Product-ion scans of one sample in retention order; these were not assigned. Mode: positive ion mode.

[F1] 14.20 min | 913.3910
79.8725, 5
107.9671, 6
135.0715, 5
165.0018, 5
293.0544, 7
335.0627, 48
342.2430, 5
437.0948, 58
438.0953, 7
442.8538, 5
539.1269, 7
572.0096, 5
613.1615, 33
614.1674, 8
631.1719, 100
632.1748, 12
658.5214, 6
698.7914, 6
867.3815, 29
868.3841, 11

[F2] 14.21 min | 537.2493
91.0575, 2
107.9667, 13
109.1012, 1
167.0554, 5
195.0013, 1
220.9341, 2
223.0629, 2
241.8954, 2
282.9041, 7
284.9164, 2
298.9111, 2
299.0607, 20
300.0607, 3
300.9154, 6
302.9279, 2
346.1623, 2
355.0655, 2
382.8614, 2
415.0362, 3
417.0316, 1
421.8397, 3
537.2495, 100

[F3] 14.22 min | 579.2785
92.0461, 3
107.9667, 12
230.9928, 6
249.0034, 5
341.0509, 5
346.1646, 4
353.2646, 100
354.2683, 17
475.2124, 5
577.5182, 4
579.2766, 4

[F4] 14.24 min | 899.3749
293.0532, 18
311.0636, 4
321.0483, 36
335.0638, 3
381.0682, 9
423.0794, 58
424.0808, 11
437.0947, 8
441.0855, 3
453.0888, 3
455.1046, 37
456.1090, 3
509.1121, 8
525.1052, 3
529.2690, 4
599.1481, 24
600.1503, 3
617.1567, 100
618.1617, 25
691.3183, 3
853.3701, 37
854.3741, 21

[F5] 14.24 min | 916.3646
69.9395, 3
92.0397, 11
107.9668, 3
149.1451, 2
293.0534, 5
310.0210, 3
311.0626, 5
321.0471, 32
363.0564, 4
381.0656, 4
423.0799, 49
424.0844, 5
437.0964, 6
455.1050, 31
456.1086, 4
509.1172, 5
599.1472, 23
600.1464, 5
617.1569, 100
618.1584, 23
853.3713, 49
854.3789, 15

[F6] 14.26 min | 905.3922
78.8729, 4
86.0966, 5
107.9663, 7
357.7002, 3
386.1216, 4
403.2764, 5
583.1769, 7
605.1659, 5
623.1702, 19
767.9941, 5
837.4036, 100
838.4089, 56
859.3876, 6

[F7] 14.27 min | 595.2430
54.9182, 4
71.0858, 4
73.0438, 5
90.9775, 4
91.0574, 6
107.9668, 100
220.9335, 7
288.9211, 26
291.1696, 5
299.0584, 5
305.9096, 5
318.1851, 5
346.1619, 7
356.0700, 5
369.9944, 6
447.3931, 6
499.4454, 4
595.2407, 53

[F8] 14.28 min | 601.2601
72.8787, 1
92.0391, 5
107.9668, 22
213.8974, 1
243.9407, 1
308.9422, 2
346.1640, 1
435.8409, 1
443.8172, 1
452.8242, 2
471.8146, 1
542.1779, 1
601.2599, 100

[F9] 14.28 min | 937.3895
92.0399, 9
107.9667, 5
145.0599, 5
164.8958, 4
293.0528, 7
335.0647, 34
336.0678, 6
437.0942, 59
455.1054, 4
613.1641, 24
631.1732, 100
632.1719, 25
891.3912, 35
892.3798, 6

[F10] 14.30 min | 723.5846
102.0914, 100
107.9667, 42
302.1952, 20
340.3196, 61
341.3221, 6
350.8918, 7
439.8821, 5
477.6711, 5
486.9911, 5
723.5840, 58

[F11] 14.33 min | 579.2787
107.9668, 11
230.9919, 6
249.0029, 6
341.0499, 5
353.2647, 100
354.2684, 22

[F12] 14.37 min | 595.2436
72.0812, 4
90.9769, 5
91.0576, 6
92.0393, 10
107.9668, 100
117.0331, 3
120.0804, 15
130.0112, 4
208.0508, 4
282.9792, 4
288.9202, 19
353.8937, 4
570.3492, 4
595.2452, 53

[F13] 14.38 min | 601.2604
107.9668, 27
217.8639, 1
243.9405, 1
407.8427, 2
471.8130, 2
489.8291, 2
569.3401, 2
570.0154, 1
601.2607, 100

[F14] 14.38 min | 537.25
90.9772, 2
91.0575, 1
95.0859, 1
107.9668, 17
167.0543, 6
267.9288, 1
282.9034, 6
285.2411, 2
299.0605, 20
300.0622, 5
300.9141, 3
301.0550, 1
302.9282, 6
305.3199, 1
331.7224, 1
355.0710, 5
369.3392, 1
404.8480, 2
415.0363, 3
421.8423, 5
449.8318, 1
537.2495, 100

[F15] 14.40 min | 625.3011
66.8867, 2
80.9481, 4
107.9667, 27
132.0212, 3
181.0274, 3
195.9105, 3
259.8702, 3
299.2549, 3
409.8426, 5
625.3010, 100

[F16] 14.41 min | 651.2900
89.0597, 3
95.0858, 3
98.9840, 2
107.9669, 18
109.1009, 3
121.1007, 2
123.1157, 2
145.0486, 3
155.0098, 4
173.0205, 3
217.1945, 11
226.9509, 2
229.0467, 2
235.2047, 9
237.2202, 2
291.0007, 2
309.2411, 4
325.2722, 100
326.2762, 19
517.1052, 2
649.3453, 3

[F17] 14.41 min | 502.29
90.9770, 3
107.9668, 60
220.9336, 7
232.9270, 24
250.9378, 19
255.9416, 3
282.9029, 6
323.2255, 3
339.2876, 10
341.2356, 23
342.2378, 8
350.8897, 9
359.2455, 6
364.2500, 3
370.8746, 3
377.0605, 6
397.2623, 5
441.2364, 18
442.2388, 5
459.2460, 100
460.2522, 33
502.2867, 9

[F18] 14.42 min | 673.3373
71.9577, 2
107.9669, 31
109.9190, 2
195.0024, 4
243.8674, 2
256.9583, 3
267.9365, 2
269.0385, 3
325.2731, 10
330.9131, 2
342.9116, 2
349.0049, 19
350.8916, 3
460.5020, 2
498.4635, 2
668.5229, 2
673.3402, 100

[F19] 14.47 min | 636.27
85.0287, 3
91.0391, 3
107.9667, 4
282.9777, 5
311.2564, 15
369.2291, 3
386.8856, 4
434.1963, 6
595.2433, 100
596.2469, 32
597.2455, 4
636.2679, 4

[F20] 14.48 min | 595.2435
72.1026, 4
91.0577, 5
107.9669, 100
142.8414, 4
149.0258, 5
157.0841, 5
185.9874, 4
214.9675, 5
220.9344, 7
236.0423, 6
288.9219, 24
305.9093, 5
339.8885, 8
411.3906, 5
424.1158, 5
434.1969, 5
536.2162, 5
538.4394, 5
595.2440, 45

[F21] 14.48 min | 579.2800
57.0706, 4
71.0861, 2
90.9766, 2
95.0858, 4
107.9667, 10
149.0204, 2
230.9917, 5
249.0030, 8
288.9211, 4
341.0492, 4
353.2646, 100
354.2683, 26
453.1722, 2
475.2112, 4
577.5156, 4
579.2762, 3

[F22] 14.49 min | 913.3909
92.0462, 5
107.9672, 2
293.0535, 12
311.0621, 2
335.0636, 35
353.0752, 2
377.0744, 8
395.0849, 5
437.0954, 58
438.0970, 9
455.1064, 7
467.1028, 3
478.1218, 2
529.2670, 5
539.1313, 3
613.1624, 26
614.1642, 7
631.1732, 100
632.1758, 25
867.3859, 32
868.3876, 16

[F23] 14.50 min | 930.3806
92.0459, 9
107.9669, 5
293.0527, 4
335.0628, 40
377.0748, 4
395.0834, 3
437.0947, 57
438.0981, 9
455.1071, 8
467.1057, 2
529.2693, 3
539.1223, 2
613.1630, 26
614.1702, 3
631.1733, 100
632.1785, 25
693.8542, 2
867.3894, 40
868.3936, 14

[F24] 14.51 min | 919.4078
92.0393, 5
597.1977, 12
650.8944, 2
851.4212, 100
852.4263, 57

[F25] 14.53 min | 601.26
71.0860, 1
78.9899, 1
97.0543, 1
107.9667, 26
290.9334, 2
308.9439, 1
407.8438, 2
434.1961, 1
452.8240, 1
489.8274, 1
542.1778, 1
569.3386, 2
601.2603, 100

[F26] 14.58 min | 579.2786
95.0856, 5
107.9667, 14
149.0203, 4
230.9924, 5
249.0028, 6
341.0508, 5
353.2646, 100
354.2682, 25
579.2778, 4

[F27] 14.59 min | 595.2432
54.0592, 3
78.0158, 3
81.8769, 3
91.0578, 3
98.0441, 4
107.9668, 100
164.8780, 4
167.0543, 5
200.1171, 3
220.9337, 4
282.9796, 5
288.9196, 24
355.0678, 6
419.8337, 5
462.8105, 6
595.2412, 39

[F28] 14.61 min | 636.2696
107.9666, 5
282.9782, 3
311.2572, 10
577.2343, 3
595.2435, 100
596.2459, 30
597.2452, 3
636.2670, 4

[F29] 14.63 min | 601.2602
92.0388, 2
92.8998, 1
107.9668, 27
161.1137, 1
403.9545, 1
404.8507, 1
407.8446, 1
569.3362, 1
569.6747, 4
570.0063, 1
601.2604, 100

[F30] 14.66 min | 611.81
90.9768, 2
91.0577, 7
107.9668, 100
157.0829, 4
167.0553, 2
192.9439, 3
220.9323, 3
239.0944, 4
288.9212, 2
339.2864, 2
355.0684, 11
356.0685, 4
356.8797, 3
357.0656, 3
595.4152, 4

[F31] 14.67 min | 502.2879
107.9668, 71
220.9345, 4
232.9271, 23
250.9374, 19
255.9433, 6
323.2253, 4
339.2867, 7
341.2344, 35
342.2401, 9
350.8903, 13
351.0826, 12
359.2461, 9
364.2523, 7
377.0590, 22
390.8508, 4
397.2630, 9
438.8284, 8
441.2361, 20
459.2459, 100
460.2529, 49
461.2617, 8
502.2901, 10

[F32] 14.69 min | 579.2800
71.0859, 3
81.0704, 4
83.0860, 5
95.0861, 5
107.9668, 11
149.0205, 2
230.9929, 8
249.0040, 6
341.0508, 5
353.2647, 100
354.2682, 22
475.2116, 4
577.5170, 4
579.2773, 3

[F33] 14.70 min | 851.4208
70.9787, 4
72.9624, 4
103.9962, 4
107.9672, 18
121.8512, 4
154.8924, 4
184.9895, 4
197.2014, 4
262.1742, 4
287.7016, 4
430.6750, 4
500.2176, 4
594.4842, 4
735.6593, 4
851.4200, 100

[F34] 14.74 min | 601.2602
58.9510, 1
92.0463, 3
107.9668, 30
110.9985, 1
188.8906, 1
227.1262, 1
277.7856, 1
290.9307, 1
323.1318, 1
359.1738, 1
452.8213, 2
492.0117, 2
569.3390, 2
580.9052, 1
601.2599, 100

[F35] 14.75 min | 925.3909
92.0392, 12
107.9667, 16
173.0794, 5
214.2423, 5
293.0522, 10
321.0485, 36
381.0668, 5
423.0807, 54
424.0827, 5
437.0944, 6
455.1047, 27
459.9323, 5
490.3783, 5
499.8175, 5
516.5241, 5
599.1458, 31
617.1588, 100
618.1606, 25
652.0770, 6
666.6423, 10
879.3871, 33
880.3820, 9

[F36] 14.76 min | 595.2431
92.0456, 9
107.9668, 100
199.8827, 4
213.0706, 4
226.1351, 4
254.0541, 5
288.9207, 25
325.3134, 4
339.8926, 5
356.0664, 5
464.8141, 6
467.1997, 4
551.2467, 5
595.2452, 34

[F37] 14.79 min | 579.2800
57.0706, 2
71.0860, 2
83.0859, 4
92.0394, 3
95.0857, 7
97.1015, 2
107.9667, 15
109.1012, 4
230.9922, 6
249.0030, 6
288.9222, 2
341.0492, 5
353.2645, 100
354.2687, 21
577.5228, 4
579.2756, 2

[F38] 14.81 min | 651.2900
92.0466, 4
107.9668, 18
135.1167, 2
155.0101, 8
229.0456, 3
237.2199, 3
255.0729, 4
317.0670, 4
325.2719, 100
326.2752, 22
329.1378, 14
339.1535, 3
352.1519, 4
356.1269, 3
373.1278, 36
374.1301, 17
391.1360, 3
414.1525, 3
419.2396, 18
420.2424, 4
565.1605, 4
640.0573, 2

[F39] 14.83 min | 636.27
91.0390, 3
92.0463, 3
107.9667, 7
127.0385, 4
157.0828, 5
282.9789, 4
311.2566, 18
339.1533, 7
340.1552, 2
369.2309, 2
419.2381, 12
420.2411, 6
595.2431, 100
596.2471, 29
597.2452, 2
636.2672, 5

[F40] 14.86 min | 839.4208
59.9930, 1
77.0435, 1
92.0460, 2
107.9668, 16
123.1169, 1
144.9518, 1
216.1225, 2
321.0490, 2
340.3205, 5
377.0602, 1
419.2385, 30
420.2411, 9
421.2438, 2
435.2043, 11
436.2052, 2
477.0865, 2
481.2114, 9
623.5021, 1
669.8793, 1
677.3649, 1
691.3219, 1
839.4205, 100

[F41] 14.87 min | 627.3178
107.9667, 26
130.9689, 4
228.0572, 6
339.1534, 8
347.0957, 6
347.1703, 100
347.6706, 31
348.1728, 12
351.1461, 31
363.0908, 4
368.1867, 4
369.1568, 30
374.1610, 5
419.2398, 19
420.2424, 20
421.2456, 4
428.1954, 44
428.7008, 17
429.2008, 7
435.2015, 4
625.3040, 55
627.3222, 5

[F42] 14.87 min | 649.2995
92.0394, 4
107.9668, 3
155.0098, 2
252.0379, 16
255.0728, 3
325.2716, 28
329.1393, 7
355.1512, 2
373.1273, 9
374.1314, 2
419.2385, 100
420.2424, 3
520.1804, 3

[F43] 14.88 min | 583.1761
107.9668, 2
419.2388, 100
420.2422, 28
435.2020, 4
498.1978, 8
581.2750, 17

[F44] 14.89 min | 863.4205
102.9567, 5
192.9374, 6
198.9741, 7
220.1115, 5
321.0469, 41
374.0620, 5
437.0937, 6
455.1028, 12
465.2291, 10
466.2347, 7
467.1999, 19
477.0878, 29
498.2024, 6
666.4736, 5
716.3192, 7
737.2936, 8
779.4728, 22
863.4233, 100

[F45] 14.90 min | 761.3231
261.0267, 9
275.0424, 6
279.0378, 7
291.0365, 5
293.0529, 24
309.0482, 5
311.0632, 6
321.0478, 100
322.0518, 10
339.0576, 5
362.0732, 5
419.2368, 4
437.0944, 15
455.1057, 30
456.1095, 5
539.2521, 6
553.2658, 6
589.5173, 14
590.5206, 6
675.3531, 35
676.3565, 17
715.3149, 8

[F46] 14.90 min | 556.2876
95.0856, 2
109.1012, 2
239.2360, 11
277.1366, 10
313.2723, 27
355.0680, 3
358.1628, 100
358.6643, 40
359.1660, 10
359.6660, 2
378.6760, 4
419.2388, 15
420.2424, 5
453.1740, 3

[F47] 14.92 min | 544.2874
107.9668, 42
206.0183, 4
226.9184, 5
265.1360, 6
288.9207, 5
305.9109, 4
339.1541, 3
346.1625, 100
346.6645, 42
347.1658, 12
350.8909, 2
381.2961, 16
419.1043, 5
419.2389, 3
425.0435, 4
437.1134, 6
441.2360, 4
457.8206, 4
459.2455, 8
460.2555, 9
481.1032, 6
497.2042, 4

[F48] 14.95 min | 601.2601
59.0497, 2
61.9159, 1
89.0600, 1
101.1106, 1
107.9668, 29
133.0853, 1
180.8210, 1
181.8085, 1
192.9447, 1
227.1264, 1
260.9316, 1
277.9240, 1
543.2217, 1
569.6783, 2
596.6337, 1
599.3770, 1
601.2599, 100

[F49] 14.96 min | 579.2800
57.0705, 4
69.0704, 2
71.0860, 4
81.0702, 4
83.0860, 4
85.1012, 2
92.0395, 5
95.0856, 7
97.1012, 2
107.9666, 14
109.1011, 4
149.0202, 2
230.9923, 5
249.0027, 6
288.9204, 5
341.0503, 4
353.2646, 100
354.2681, 24
577.5170, 6
579.2822, 2

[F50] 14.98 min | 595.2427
69.0705, 3
89.0602, 4
90.9770, 3
107.9668, 100
192.9424, 5
220.9338, 7
282.9791, 3
288.9204, 19
308.6675, 4
339.8914, 6
401.8252, 3
416.7389, 4
465.2496, 6
473.4694, 3
486.8028, 4
595.2451, 28

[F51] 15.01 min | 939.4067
107.9669, 3
293.0541, 8
335.0631, 30
336.0654, 2
377.0744, 6
437.0942, 54
438.0968, 4
455.1044, 3
467.1054, 2
481.1214, 3
555.2825, 3
601.2606, 2
613.1630, 24
614.1671, 2
631.1730, 100
631.2799, 3
632.1767, 22
680.6502, 14
877.4336, 2
891.9931, 2
893.4051, 28
894.4080, 14

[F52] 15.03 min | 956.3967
84.0057, 3
92.0467, 7
107.9667, 7
293.0545, 4
312.3234, 4
313.0915, 4
335.0635, 39
362.8970, 5
377.0750, 8
437.0945, 55
438.0970, 7
455.1033, 5
467.1058, 5
613.1639, 37
631.1731, 100
632.1740, 27
893.3963, 28
894.4021, 19

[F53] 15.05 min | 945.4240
84.9469, 4
107.9668, 18
148.1894, 3
537.6830, 3
597.1964, 17
686.7346, 4
793.4964, 4
877.4372, 100
878.4393, 42

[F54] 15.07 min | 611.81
107.9668, 100
157.0830, 3
192.9442, 5
239.0939, 6
288.9238, 2
299.0621, 2
305.9108, 3
355.0670, 12
356.0676, 8
356.8799, 7
357.0670, 3
374.8948, 3
595.4144, 3

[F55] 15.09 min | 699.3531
60.9071, 1
87.0780, 1
107.9665, 13
156.0842, 1
226.0811, 2
537.3001, 6
613.4219, 2
699.3525, 100

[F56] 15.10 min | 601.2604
59.0498, 1
89.0602, 1
91.9584, 1
92.0457, 3
107.9668, 27
175.9537, 1
226.9512, 1
277.9194, 1
340.3959, 1
407.8413, 2
452.8289, 2
489.8288, 1
542.1896, 1
569.3420, 2
569.6783, 1
583.1793, 1
601.2610, 100

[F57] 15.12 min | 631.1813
92.0388, 2
107.9668, 32
312.0617, 100
313.0651, 19
326.0768, 6
327.0844, 8
377.0591, 9
381.2947, 9
462.0348, 2
544.2107, 2
599.0276, 3

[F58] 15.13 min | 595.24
71.0857, 3
90.9768, 4
92.0387, 6
107.9667, 100
133.0863, 4
192.9439, 4
220.9335, 4
246.0212, 4
288.9210, 13
339.8901, 14
355.0687, 5
400.3760, 4
465.2491, 6
595.2452, 21

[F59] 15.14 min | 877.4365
92.0388, 2
107.9665, 8
172.0934, 2
198.9737, 4
199.0846, 2
653.9261, 2
793.4902, 11
877.4355, 100

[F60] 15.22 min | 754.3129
261.0270, 8
275.0419, 7
279.0380, 7
291.0369, 6
293.0528, 28
309.0482, 5
311.0631, 6
321.0478, 100
322.0508, 9
339.0570, 6
347.1702, 30
347.6722, 12
362.0747, 6
428.1971, 14
428.6987, 6
437.0949, 15
455.1049, 27
456.1090, 5
529.2669, 6
563.5008, 9
564.5042, 7
691.3153, 10

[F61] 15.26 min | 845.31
107.9665, 12
672.5090, 2
675.3529, 100
676.3563, 41

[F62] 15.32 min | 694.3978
57.0705, 5
107.9667, 45
123.9405, 10
126.0547, 53
138.0547, 13
144.0650, 26
160.9609, 6
168.0646, 9
184.0730, 7
186.0753, 73
187.9864, 7
204.0860, 100
231.1647, 6
261.2185, 8
450.2037, 8
521.4152, 10
661.9658, 7

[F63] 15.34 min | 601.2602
59.0493, 1
87.0434, 1
107.9668, 32
175.9518, 1
243.9410, 2
260.9302, 2
277.9215, 1
297.8652, 1
407.8432, 2
556.6741, 2
569.3417, 5
569.6699, 2
601.2603, 100

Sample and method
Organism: Nostoc punctiforme
Instrument: Q Exactive
Preparation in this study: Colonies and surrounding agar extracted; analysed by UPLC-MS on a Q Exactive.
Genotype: pks2 knockout
Extract: colony and surrounding agar
Strain: ATCC 29133 (PCC 73102)
Dataset: Nostoc punctiforme ATCC 29133
